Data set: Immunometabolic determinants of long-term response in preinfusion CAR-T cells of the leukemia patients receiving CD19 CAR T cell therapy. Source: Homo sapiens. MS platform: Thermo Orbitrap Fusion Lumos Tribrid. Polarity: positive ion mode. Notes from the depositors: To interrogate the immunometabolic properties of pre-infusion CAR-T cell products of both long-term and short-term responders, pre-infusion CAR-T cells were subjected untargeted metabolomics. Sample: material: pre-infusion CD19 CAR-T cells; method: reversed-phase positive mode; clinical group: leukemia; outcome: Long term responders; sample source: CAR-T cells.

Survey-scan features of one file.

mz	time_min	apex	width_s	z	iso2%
776.580	12.10	5.4e5	2	1	-
512.468	12.10	4.5e5	4	-	-
774.564	12.10	3.4e5	3	-	-
496.340	12.10	2.0e5	3	-	-
116.053	12.10	2.0e5	7	-	-
113.071	12.12	1.2e6	5	-	-
131.118	12.12	9.1e5	5	-	-
115.964	12.12	6.1e5	6	-	-
123.079	12.12	5.3e5	6	-	-
131.081	12.12	3.8e5	4	-	-
154.990	12.13	1.5e6	7	-	-
137.987	12.13	5.0e5	6	-	-
484.437	12.13	4.9e5	3	1	-
139.018	12.13	4.7e5	3	-	-
128.951	12.13	4.5e5	7	-	-
115.050	12.13	2.1e5	11	-	-
176.106	12.14	2.2e5	4	-	-
166.097	12.16	3.6e5	5	-	-
113.071	12.17	1.3e6	2	-	-
139.074	12.17	2.7e5	8	-	-
156.077	12.17	2.1e5	11	-	-
130.008	12.18	4.4e5	8	-	-
145.035	12.19	6.2e5	17	-	-
122.096	12.21	8.0e5	14	-	-
176.013	12.23	2.4e5	23	-	-
128.951	12.28	3.1e5	2	-	-
113.107	12.29	3.3e5	5	-	-
130.008	12.34	6.0e5	15	-	-
139.988	12.38	4.6e5	11	-	-
140.082	12.40	5.8e5	5	-	-
111.092	12.45	3.4e5	8	-	-
140.082	12.47	1.1e6	4	-	-
137.987	12.47	4.2e5	23	-	-
128.951	12.48	4.8e5	17	-	-
126.103	12.49	4.7e5	11	-	-
128.118	12.49	2.0e5	11	-	-
118.086	12.52	9.2e5	4	-	-
127.087	12.56	8.5e5	7	1	-
131.081	12.57	3.8e5	11	-	-
122.071	12.57	3.5e5	17	-	-
116.053	12.57	2.3e5	100	-	-
138.066	12.57	2.0e5	6	-	-
129.102	12.58	5.2e5	22	-	-
157.134	12.58	1.8e5	9	-	-
113.107	12.59	6.5e5	50	-	-
201.123	12.59	3.1e5	152	1	-
197.103	12.60	1.1e6	7	1	-
113.071	12.60	7.5e5	11	-	-
179.093	12.60	7.1e5	9	-	-
115.087	12.60	5.4e5	25	-	-
145.097	12.60	3.2e5	148	-	-
116.071	12.60	2.4e5	151	-	-
255.178	12.60	1.9e5	160	-	-
173.128	12.61	8.2e5	148	-	-
187.108	12.61	3.6e5	150	-	-
126.055	12.61	3.0e5	17	-	-
171.113	12.61	1.8e5	12	-	-
118.086	12.62	1.1e6	4	-	-
125.986	12.64	8.7e5	4	-	-
120.024	12.64	4.5e5	2	-	-
190.993	12.64	2.0e5	24	-	-
161.050	12.64	1.9e5	13	-	-
143.040	12.65	1.1e6	26	-	-
137.987	12.65	6.3e5	22	-	-
176.972	12.65	5.4e5	62	-	-
167.013	12.65	4.3e5	17	-	-
162.998	12.65	3.1e5	20	-	-
139.988	12.65	4.0e5	13	-	-
139.982	12.66	4.2e5	4	-	-
169.977	12.68	8.7e5	25	-	-
125.986	12.68	8.2e5	9	1	-
193.989	12.68	2.6e5	57	-	-
199.988	12.69	3.9e5	26	-	-
124.039	12.70	3.0e5	28	-	-
111.984	12.70	2.1e5	22	-	-
125.036	12.72	3.0e5	20	-	-
139.982	12.82	5.8e5	9	-	-
118.086	12.84	1.4e6	4	-	-
171.993	12.84	5.1e5	31	-	-
115.086	12.84	4.3e5	3	-	-
156.966	12.85	3.2e5	86	-	-
128.951	12.86	9.2e5	19	-	-
120.024	12.88	5.4e5	16	-	-
139.982	12.93	7.2e5	9	-	-
120.024	12.94	5.9e5	4	-	-
125.036	12.94	3.7e5	12	-	-
131.974	12.94	2.0e5	90	-	-
125.986	12.97	6.9e5	76	-	-
125.036	12.98	3.7e5	2	-	-
130.966	13.00	7.4e5	40	-	-
120.024	13.00	5.7e5	3	-	-
126.055	13.03	4.0e5	25	-	-
115.087	13.04	4.4e5	12	-	-
167.090	13.04	2.2e5	59	-	-
113.035	13.07	3.5e5	28	-	-
114.055	13.10	3.5e5	35	-	-
115.087	13.11	4.7e5	6	-	-
141.066	13.13	5.9e5	41	-	-
125.036	13.13	4.2e5	10	-	-
148.977	13.13	2.4e5	93	-	-
124.039	13.14	4.6e5	24	-	-
127.039	13.14	3.9e5	20	-	-
130.050	13.15	3.7e5	22	-	-
129.066	13.15	3.4e5	44	-	-
207.985	13.16	2.2e5	90	-	-
137.132	13.17	4.2e5	29	-	-
186.956	13.18	9.9e5	137	-	-
114.971	13.18	3.9e5	118	-	-
115.086	13.19	4.6e5	3	-	-
130.008	13.20	1.1e6	60	-	-
141.066	13.20	5.9e5	7	-	-
176.013	13.21	2.3e5	91	-	-
113.107	13.22	6.0e5	7	-	-
172.977	13.22	5.7e5	106	-	-
128.951	13.23	9.0e5	34	-	-
120.024	13.23	7.2e5	4	-	-
200.972	13.23	4.6e5	137	-	-
102.013	13.23	3.5e5	119	-	-
125.036	13.26	5.0e5	8	-	-
127.087	13.26	4.5e5	14	-	-
148.019	13.26	3.5e5	120	-	-
113.107	13.27	5.6e5	3	1	-
120.024	13.28	6.7e5	2	-	-
127.039	13.28	4.3e5	4	-	-
126.055	13.29	4.5e5	17	-	-
115.087	13.30	4.6e5	11	-	-
120.024	13.32	6.6e5	4	-	-
130.966	13.32	6.3e5	5	-	-
137.132	13.32	5.3e5	7	-	-
113.107	13.36	5.8e5	5	-	-
137.132	13.36	4.9e5	2	-	-
111.055	13.36	3.4e5	70	-	-
130.966	13.37	6.0e5	2	-	-
125.036	13.37	5.1e5	7	-	-
178.283	13.38	1.9e5	4	-	-
137.132	13.40	4.9e5	2	-	-
127.039	13.40	4.8e5	6	-	-
130.050	13.40	4.2e5	15	-	-
113.107	13.41	5.9e5	8	-	-
125.036	13.42	5.0e5	4	-	-
115.086	13.42	4.9e5	3	-	-
120.024	13.43	6.4e5	5	-	-
130.966	13.43	5.9e5	4	-	-
127.039	13.45	4.8e5	4	-	-
124.039	13.47	5.9e5	20	-	-
115.086	13.47	4.8e5	3	-	-
114.055	13.47	4.3e5	24	-	-
127.087	13.48	4.6e5	9	-	-
242.202	13.49	2.3e5	111	-	-
137.132	13.50	5.5e5	5	-	-
270.242	13.52	2.7e5	100	-	-
137.132	13.54	5.2e5	2	-	-
128.951	13.55	7.2e5	4	-	-
130.966	13.55	5.8e5	87	-	-
113.107	13.56	6.0e5	5	-	-
124.039	13.56	5.6e5	5	-	-
115.086	13.56	4.8e5	5	-	-
127.039	13.57	5.4e5	10	-	-
113.035	13.58	5.2e5	32	-	-
128.951	13.59	7.3e5	6	-	-
125.036	13.59	5.7e5	5	-	-
137.132	13.60	6.0e5	8	-	-
127.087	13.61	4.4e5	6	-	-
462.147	13.62	4.0e5	124	-	-
236.939	13.62	3.1e5	119	-	-
241.198	13.63	1.3e6	137	-	-
113.107	13.63	6.3e5	5	-	-
114.055	13.63	4.7e5	14	-	-
141.066	13.64	7.1e5	27	-	-
269.249	13.65	1.2e6	116	-	-
124.039	13.67	6.1e5	7	-	-
183.077	13.68	1.9e5	127	-	-
139.982	13.69	1.2e6	89	-	-
128.951	13.69	6.8e5	2	-	-
127.039	13.70	5.4e5	4	-	-
128.951	13.73	7.1e5	7	-	-
141.066	13.73	7.1e5	2	-	-
137.132	13.73	7.0e5	5	-	-
113.107	13.73	6.1e5	3	-	-
124.039	13.73	5.6e5	4	-	-
172.018	13.73	2.6e5	114	-	-
150.014	13.76	2.7e5	107	-	-
130.008	13.78	9.7e5	6	-	-
141.066	13.78	7.4e5	12	-	-
127.039	13.78	6.0e5	5	-	-
132.004	13.78	3.5e5	106	-	-
124.039	13.79	5.9e5	6	1	-
199.169	13.79	5.6e5	136	-	-
185.092	13.79	4.1e5	148	-	-
149.023	13.80	1.9e5	124	-	-
269.977	13.82	1.8e5	14	-	-
159.969	13.83	6.6e5	110	-	-
130.050	13.83	5.5e5	27	-	-
115.086	13.83	4.3e5	2	-	-
137.132	13.85	6.9e5	7	-	-
173.092	13.85	3.6e5	147	-	-
120.024	13.86	6.4e5	65	-	-
128.951	13.86	5.7e5	4	-	-
114.055	13.86	4.7e5	8	-	-
113.107	13.87	6.6e5	10	-	-
130.050	13.87	5.1e5	2	-	-
129.066	13.87	4.8e5	48	-	-
127.039	13.88	6.3e5	8	-	-
141.091	13.88	2.2e5	107	-	-
130.008	13.93	9.4e5	6	-	-
113.060	13.93	2.2e5	105	-	-
113.107	13.94	6.2e5	8	-	-
124.039	13.94	6.1e5	5	-	-
130.050	13.94	6.0e5	9	-	-
389.112	13.94	5.7e5	115	1	-
114.055	13.95	4.7e5	8	-	-
157.097	13.95	4.4e5	149	-	-
110.009	13.95	2.0e5	84	-	-
170.081	13.96	4.4e5	130	-	-
178.284	13.96	2.3e5	2	-	-
128.071	14.00	2.4e5	125	-	-
130.008	14.02	8.6e5	5	-	-
139.050	14.02	3.6e5	80	-	-
131.052	14.03	2.7e5	60	-	-
115.087	14.04	4.7e5	6	-	-
137.132	14.07	7.7e5	12	-	-
113.107	14.07	5.7e5	5	-	-
135.945	14.08	4.6e5	30	-	-
130.008	14.09	8.4e5	3	-	-
171.138	14.09	2.3e5	109	-	-
137.132	14.10	7.9e5	4	-	-
127.039	14.10	6.9e5	10	-	-
113.034	14.10	6.0e5	28	-	-
130.050	14.10	5.4e5	5	-	-
115.086	14.10	4.6e5	7	-	-
359.064	14.10	2.1e5	66	-	-
169.086	14.12	2.2e5	125	-	-
143.082	14.13	1.3e6	130	-	-
124.039	14.13	6.3e5	8	1	-
125.036	14.13	6.2e5	6	-	-
447.118	14.13	4.5e5	101	-	-
123.117	14.13	2.2e5	51	-	-
167.107	14.13	2.1e5	137	-	-
130.008	14.14	8.7e5	5	-	-
114.055	14.14	4.9e5	2	-	-
159.076	14.14	1.9e5	123	-	-
127.039	14.17	6.4e5	9	-	-
130.050	14.17	5.9e5	12	-	-
135.945	14.17	4.9e5	6	-	-
113.107	14.18	6.4e5	7	1	-
113.071	14.18	3.6e5	68	-	-
111.055	14.19	3.8e5	83	-	-
153.091	14.19	2.2e5	124	-	-
327.008	14.20	6.0e5	150	-	-
178.286	14.20	2.5e5	4	-	-
124.039	14.21	7.2e5	8	-	-
139.963	14.23	2.2e5	108	-	-
430.089	14.24	2.0e5	94	-	-
114.055	14.25	5.3e5	10	-	-
246.233	14.25	2.0e5	56	-	-
128.951	14.26	5.5e5	9	-	-
235.169	14.27	3.0e5	116	-	-
137.132	14.28	8.4e5	13	-	-
127.039	14.28	6.8e5	2	-	-
126.055	14.28	6.3e5	60	-	-
125.071	14.28	3.5e5	125	-	-
153.066	14.29	2.8e5	134	-	-
226.043	14.29	1.9e5	53	-	-
113.107	14.30	6.9e5	8	-	-
131.052	14.32	2.5e5	16	-	-
122.019	14.33	3.4e5	106	-	-
127.039	14.34	8.2e5	5	1	-
124.039	14.34	6.3e5	7	-	-
129.066	14.34	5.2e5	23	-	-
163.940	14.34	3.8e5	63	-	-
374.081	14.34	3.3e5	81	-	-
245.230	14.35	1.4e6	73	-	-
127.075	14.35	2.1e5	108	-	-
225.043	14.36	1.1e6	74	-	-
197.154	14.37	2.0e5	124	-	-
116.107	14.37	1.8e5	94	-	-
227.219	14.38	6.0e5	66	-	-
135.945	14.38	5.6e5	7	-	-
128.019	14.38	3.0e5	90	-	-
112.039	14.39	2.4e5	99	-	-
137.132	14.41	7.8e5	4	-	-
155.082	14.41	5.6e5	145	-	-
132.065	14.41	4.0e5	116	-	-
371.079	14.41	3.2e5	57	-	-
286.989	14.41	1.9e5	71	-	-
358.068	14.42	6.7e5	76	-	-
471.441	14.42	2.9e5	73	-	-
107.950	14.42	1.9e5	71	-	-
178.283	14.43	2.4e5	7	-	-
268.978	14.44	6.2e5	74	-	-
125.056	14.44	2.0e5	95	-	-
113.107	14.45	6.7e5	12	-	-
137.132	14.46	7.6e5	4	-	-
124.039	14.46	6.2e5	4	-	-
135.945	14.46	5.4e5	2	-	-
145.068	14.47	3.7e5	111	-	-
141.066	14.50	7.9e5	31	1	-
125.036	14.50	6.2e5	3	1	-
127.050	14.50	2.8e5	109	-	-
125.096	14.50	2.1e5	101	-	-
127.039	14.52	6.4e5	10	-	-
167.055	14.52	3.4e5	102	-	-
118.086	14.53	1.6e6	2	-	-
124.039	14.53	6.1e5	4	-	-
156.066	14.53	1.8e5	94	-	-
225.061	14.54	7.8e5	72	-	-
106.992	14.54	1.8e5	89	-	-
113.964	14.55	1.3e6	19	-	-
137.132	14.55	8.2e5	10	-	-
130.008	14.56	8.6e5	3	-	-
128.951	14.56	5.1e5	33	-	-
111.044	14.56	1.8e5	99	-	-
145.134	14.57	2.8e5	142	-	-
142.050	14.57	2.2e5	106	-	-
118.943	14.58	3.7e5	50	-	-
178.285	14.58	2.4e5	9	-	-
139.112	14.59	2.9e5	98	-	-
127.039	14.60	6.6e5	4	1	-
149.045	14.60	5.1e5	105	-	-
371.074	14.60	3.6e5	74	-	-
131.052	14.60	2.8e5	32	-	-
152.071	14.60	2.2e5	126	-	-
125.060	14.60	2.0e5	111	-	-
359.029	14.61	3.4e5	88	-	-
521.137	14.61	2.4e5	91	1	-
113.107	14.62	6.0e5	6	-	-
167.081	14.62	2.2e5	103	-	-
141.066	14.63	8.6e5	17	-	-
329.005	14.63	5.8e5	147	-	-
155.070	14.63	2.0e5	108	-	-
130.050	14.64	6.0e5	26	-	-
109.101	14.64	3.3e5	97	-	-
519.139	14.65	7.5e5	101	-	-
125.036	14.65	6.6e5	12	-	-
130.008	14.67	7.7e5	8	-	-
299.079	14.67	5.6e5	56	-	-
371.124	14.67	3.1e5	61	-	-
107.086	14.67	2.3e5	108	-	-
110.060	14.67	2.2e5	121	-	-
123.080	14.67	2.0e5	127	-	-
135.945	14.68	5.5e5	8	-	-
135.117	14.68	2.6e5	101	-	-
331.002	14.68	2.2e5	137	-	-
126.136	14.68	1.9e5	145	-	-
127.039	14.69	6.5e5	8	-	-
137.059	14.69	2.4e5	117	-	-
429.089	14.70	5.1e5	112	-	-
114.055	14.70	4.9e5	7	-	-
137.071	14.70	2.1e5	75	-	-
139.050	14.71	3.8e5	42	-	-
143.034	14.71	2.4e5	85	-	-
593.158	14.71	2.0e5	96	-	-
130.008	14.73	7.3e5	2	-	-
178.286	14.74	1.9e5	9	-	-
115.039	14.74	1.9e5	86	-	-
129.066	14.75	5.1e5	29	-	-
224.068	14.76	1.8e5	14	-	-
145.050	14.77	5.3e5	99	-	-
115.050	14.78	3.4e5	110	-	-
139.075	14.78	2.7e5	123	-	-
130.008	14.79	7.7e5	5	-	-
115.087	14.79	4.5e5	10	-	-
503.108	14.79	3.5e5	101	-	-
124.039	14.81	6.2e5	5	-	-
285.010	14.82	5.5e5	74	-	-
520.139	14.82	3.7e5	89	-	-
138.055	14.82	2.7e5	120	-	-
137.132	14.83	8.7e5	12	-	-
125.036	14.84	7.1e5	7	1	-
126.055	14.84	6.2e5	32	-	-
151.075	14.84	1.9e5	67	-	-
141.066	14.85	7.8e5	4	-	-
127.039	14.85	6.8e5	8	-	-
114.055	14.85	4.7e5	7	-	-
373.081	14.86	1.1e6	76	-	-
116.966	14.86	4.1e5	72	-	-
153.127	14.87	8.6e5	100	-	-
113.034	14.87	6.8e5	45	-	-
127.087	14.87	4.0e5	7	-	-
144.066	14.87	3.2e5	120	-	-
375.078	14.87	2.4e5	60	-	-
281.051	14.88	1.4e6	74	1	15
224.063	14.88	9.1e5	72	-	-
283.030	14.88	5.9e5	74	-	-
227.022	14.88	5.7e5	66	-	-
375.095	14.88	5.6e5	76	-	-
229.002	14.88	3.2e5	49	-	-
301.059	14.89	4.0e5	56	-	-
